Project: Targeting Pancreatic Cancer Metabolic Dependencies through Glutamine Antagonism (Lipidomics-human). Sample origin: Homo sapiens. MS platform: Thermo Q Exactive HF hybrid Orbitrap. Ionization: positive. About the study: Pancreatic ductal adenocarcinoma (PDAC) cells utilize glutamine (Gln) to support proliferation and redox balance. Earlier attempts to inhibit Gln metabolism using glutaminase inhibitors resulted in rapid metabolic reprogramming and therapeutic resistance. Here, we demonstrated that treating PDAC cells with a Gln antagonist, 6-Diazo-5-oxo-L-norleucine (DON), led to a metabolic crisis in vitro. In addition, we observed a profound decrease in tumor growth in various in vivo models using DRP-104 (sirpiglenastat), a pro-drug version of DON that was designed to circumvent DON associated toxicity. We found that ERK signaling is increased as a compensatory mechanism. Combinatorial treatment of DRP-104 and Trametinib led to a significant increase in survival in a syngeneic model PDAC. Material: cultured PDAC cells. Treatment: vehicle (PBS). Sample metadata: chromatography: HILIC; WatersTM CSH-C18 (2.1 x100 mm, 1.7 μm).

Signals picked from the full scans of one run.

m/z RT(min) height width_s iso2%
114.067 0.16 7.3e6 13 -
195.123 0.16 6.3e5 24 -
80.050 0.16 2.8e5 7 -
171.149 0.19 1.3e6 13 -
96.045 0.19 2.2e5 12 -
100.076 0.22 2.0e5 22 -
151.097 0.25 2.8e5 14 -
123.056 0.25 1.9e5 22 -
163.133 0.25 1.8e5 22 -
128.954 0.45 9.7e5 127 -
104.071 1.10 3.8e5 134 -
168.069 1.12 2.2e5 79 -
155.154 1.12 1.8e5 89 -
102.128 1.48 4.6e5 126 -
144.982 1.85 3.1e6 140 47
203.223 1.94 3.2e5 118 -
162.985 2.03 2.0e5 123 52
234.077 2.23 7.3e5 108 2
213.099 2.23 4.0e5 107 -
250.051 2.23 1.9e5 8 -
98.072 2.30 3.4e5 6 -
339.289 2.35 7.9e5 11 -
184.073 2.35 6.1e5 4 -
313.273 2.35 2.9e5 9 -
311.258 2.37 2.8e5 13 -
577.519 2.37 2.6e5 13 -
603.534 2.37 2.6e5 11 -
129.054 2.37 2.2e5 6 -
610.539 2.40 1.8e5 12 -
538.519 2.43 3.1e5 17 -
566.550 2.43 2.3e5 19 -
654.332 2.46 2.5e5 14 -
663.453 2.46 2.2e5 12 -
371.315 2.49 3.8e7 16 2
732.553 2.49 1.3e7 23 10
760.585 2.49 1.2e7 23 8
758.569 2.49 7.2e6 21 -
786.600 2.49 6.2e6 21 12
388.342 2.49 5.5e6 14 2
706.538 2.49 3.2e6 25 9
746.605 2.49 2.5e6 26 9
416.373 2.49 2.2e6 16 3
184.073 2.49 1.8e6 14 -
259.190 2.49 1.6e6 20 -
692.558 2.49 1.4e6 26 10
720.590 2.49 1.4e6 24 -
129.055 2.49 1.2e6 20 -
744.589 2.49 8.0e5 24 -
784.584 2.49 6.4e5 23 -
440.315 2.49 5.6e5 20 -
391.284 2.49 4.3e5 18 -
453.404 2.49 4.0e5 21 -
425.373 2.49 4.0e5 18 -
746.570 2.49 3.8e5 29 15
814.631 2.49 3.7e5 23 16
774.636 2.49 2.8e5 28 -
477.296 2.49 2.6e5 25 -
437.410 2.49 2.6e5 18 -
808.584 2.49 2.1e5 21 -
489.226 2.49 1.8e5 20 -
718.574 2.52 3.5e6 23 -
366.373 2.52 3.3e6 18 -
704.522 2.52 2.0e6 23 -
730.538 2.52 1.7e6 25 -
364.357 2.52 1.4e6 18 -
101.060 2.52 1.2e6 18 -
300.199 2.52 1.2e6 19 -
111.044 2.52 5.9e5 21 -
83.050 2.52 5.7e5 20 -
772.620 2.52 4.8e5 23 -
387.279 2.52 4.6e5 16 -
744.553 2.52 4.2e5 31 -
241.180 2.52 3.5e5 20 -
452.321 2.52 2.9e5 16 -
449.265 2.52 2.6e5 26 -
756.553 2.52 2.2e5 23 -
782.569 2.52 1.9e5 24 -
256.850 2.52 1.9e5 26 -
770.605 2.52 1.8e5 26 -
362.341 2.55 1.2e6 20 -
105.070 2.55 6.0e5 7 -
690.542 2.55 3.3e5 25 -
371.186 2.55 2.2e5 20 -
338.341 2.58 9.2e6 21 2
312.326 2.58 1.7e6 19 -
354.336 2.58 1.3e6 19 -
310.310 2.58 1.3e6 20 -
721.593 2.58 5.6e5 31 -
360.326 2.58 5.1e5 20 -
147.065 2.58 5.0e5 25 -
356.352 2.58 4.1e5 24 -
716.558 2.58 3.3e5 24 -
716.522 2.58 2.9e5 31 -
336.326 2.58 2.7e5 21 -
121.462 2.58 2.5e5 10 -
772.584 2.58 2.3e5 26 -
77.761 2.58 2.1e5 7 -
384.772 2.58 2.1e5 18 -
690.506 2.58 1.8e5 20 -
297.082 2.58 1.7e5 18 -
